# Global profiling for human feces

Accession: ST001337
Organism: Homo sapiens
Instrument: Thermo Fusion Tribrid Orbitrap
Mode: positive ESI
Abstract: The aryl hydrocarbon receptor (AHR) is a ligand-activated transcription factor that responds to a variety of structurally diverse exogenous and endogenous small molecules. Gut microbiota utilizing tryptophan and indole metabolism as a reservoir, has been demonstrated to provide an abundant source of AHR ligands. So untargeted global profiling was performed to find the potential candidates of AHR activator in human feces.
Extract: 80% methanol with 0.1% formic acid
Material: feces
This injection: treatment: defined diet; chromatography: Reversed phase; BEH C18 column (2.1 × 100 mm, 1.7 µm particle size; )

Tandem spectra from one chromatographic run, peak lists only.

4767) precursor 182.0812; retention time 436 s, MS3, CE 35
Peak m/z           relative abundance
136.075            8843
137.110            2888
172.594            2705
178.265            10000
178.304            5659

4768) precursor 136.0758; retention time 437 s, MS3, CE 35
Peak m/z           relative abundance
67.055             1614
76.292             1680
77.039             9961
91.054             10000
93.058             2324
93.070             3059
95.049             4119
103.823            1359
108.081            1674
113.444            1544
136.076            6890

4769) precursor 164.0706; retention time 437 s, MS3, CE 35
Peak m/z           relative abundance
72.880             5972
146.183            5327
148.175            10000

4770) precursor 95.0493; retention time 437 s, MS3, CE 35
Peak m/z           relative abundance
58.052             10000
85.585             9233

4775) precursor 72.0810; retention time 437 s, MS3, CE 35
Peak m/z           relative abundance
55.055             2292
55.669             704
56.050             1169
57.058             2957
70.065             1797
72.081             10000

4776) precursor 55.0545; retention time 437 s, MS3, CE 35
Peak m/z           relative abundance
52.704             10000

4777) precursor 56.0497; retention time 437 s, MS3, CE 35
Peak m/z           relative abundance
56.050             10000

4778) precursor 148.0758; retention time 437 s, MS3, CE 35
Peak m/z           relative abundance
148.076            7446
148.176            10000

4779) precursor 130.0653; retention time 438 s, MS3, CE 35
Peak m/z           relative abundance
103.055            3625
124.836            915
130.065            10000

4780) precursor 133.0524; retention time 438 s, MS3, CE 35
Peak m/z           relative abundance
62.936             1039
104.050            10000
105.057            2363
133.052            7603

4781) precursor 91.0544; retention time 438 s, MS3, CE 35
Peak m/z           relative abundance
53.645             626
57.556             575
65.039             5547
73.512             670
91.054             10000

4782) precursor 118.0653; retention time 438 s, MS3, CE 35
Peak m/z           relative abundance
55.281             2695
59.005             2766
82.834             2167
84.004             2126
91.054             10000
118.066            6875

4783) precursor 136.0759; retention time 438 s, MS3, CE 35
Peak m/z           relative abundance
51.837             8545
52.889             8564
53.433             7676
56.793             7378
56.960             6831
59.618             8555
59.840             7231
69.451             7183
75.325             7642
80.454             7974
82.311             7095
89.043             8315
95.423             8071
97.819             8027
101.866            7207
102.349            8662
108.939            8237
110.516            7656
111.561            10000
123.065            9790
127.652            8164

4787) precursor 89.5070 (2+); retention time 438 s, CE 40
Peak m/z           relative abundance
52.158             519
55.935             1956
72.045             804
72.081             1322
72.937             10000
77.999             1003
87.004             1273
99.948             1037
113.964            9585
131.974            659
135.527            534
178.276            1790
178.293            925

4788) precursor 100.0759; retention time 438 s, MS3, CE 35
Peak m/z           relative abundance
56.050             4631
64.879             1196
79.195             1112
100.076            10000

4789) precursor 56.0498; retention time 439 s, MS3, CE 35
Peak m/z           relative abundance
51.319             3904
51.402             2939
51.417             3418
51.875             2690
51.883             2864
52.189             2712
52.890             2834
53.710             2856
56.050             10000

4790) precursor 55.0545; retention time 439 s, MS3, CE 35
Peak m/z           relative abundance
52.190             10000

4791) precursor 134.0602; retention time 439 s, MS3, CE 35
Peak m/z           relative abundance
53.414             1302
63.288             1201
77.808             1255
105.034            2275
106.066            5566
108.823            1155
116.050            1696
134.060            10000

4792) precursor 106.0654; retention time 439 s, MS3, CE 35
Peak m/z           relative abundance
60.582             897
77.039             6982
79.055             5923
95.050             1664
106.065            10000

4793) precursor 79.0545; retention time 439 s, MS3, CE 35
Peak m/z           relative abundance
51.023             2959
53.695             975
77.039             10000
79.055             4014

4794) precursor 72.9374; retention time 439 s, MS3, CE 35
Peak m/z           relative abundance
55.935             4922
72.937             10000

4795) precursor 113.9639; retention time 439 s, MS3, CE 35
Peak m/z           relative abundance
61.515             2317
71.766             2128
72.938             10000
74.221             1917

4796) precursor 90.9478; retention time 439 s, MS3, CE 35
Peak m/z           relative abundance
67.550             4292
72.937             10000

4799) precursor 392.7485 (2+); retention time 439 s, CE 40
Peak m/z           relative abundance
58.042             696
65.230             231
71.049             297
73.029             4402
73.065             263
79.812             202
80.055             532
87.044             1225
89.060             10000
102.068            605
123.949            225
124.080            414
133.086            3000
177.113            530
178.284            521
202.078            310
339.388            221
399.656            218
504.511            230
625.570            211

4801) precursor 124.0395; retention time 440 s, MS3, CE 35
Peak m/z           relative abundance
50.997             656
60.388             533
67.190             562
78.034             2383
78.657             482
80.050             4717
96.044             1049
124.040            10000

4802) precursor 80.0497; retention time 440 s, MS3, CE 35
Peak m/z           relative abundance
53.039             1454
66.822             208
77.446             228
80.050             10000

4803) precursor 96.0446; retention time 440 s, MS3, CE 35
Peak m/z           relative abundance
68.050             952
78.034             1868
96.044             10000

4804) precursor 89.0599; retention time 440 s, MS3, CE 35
Peak m/z           relative abundance
54.835             7065
55.340             8296
57.149             8540
59.021             7446
59.731             7256
60.245             8594
64.846             7437
65.716             6865
65.816             6934
66.092             6870
67.946             7593
69.614             6909
73.646             6636
73.974             7202
74.317             7964
76.680             7109
78.167             7314
78.176             10000
80.447             6909
85.079             6655
86.406             6748

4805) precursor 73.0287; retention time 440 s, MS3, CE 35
Peak m/z           relative abundance
54.155             7876
55.333             8320
56.003             10000
60.368             9756

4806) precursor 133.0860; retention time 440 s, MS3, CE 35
Peak m/z           relative abundance
79.225             10000
105.072            8560
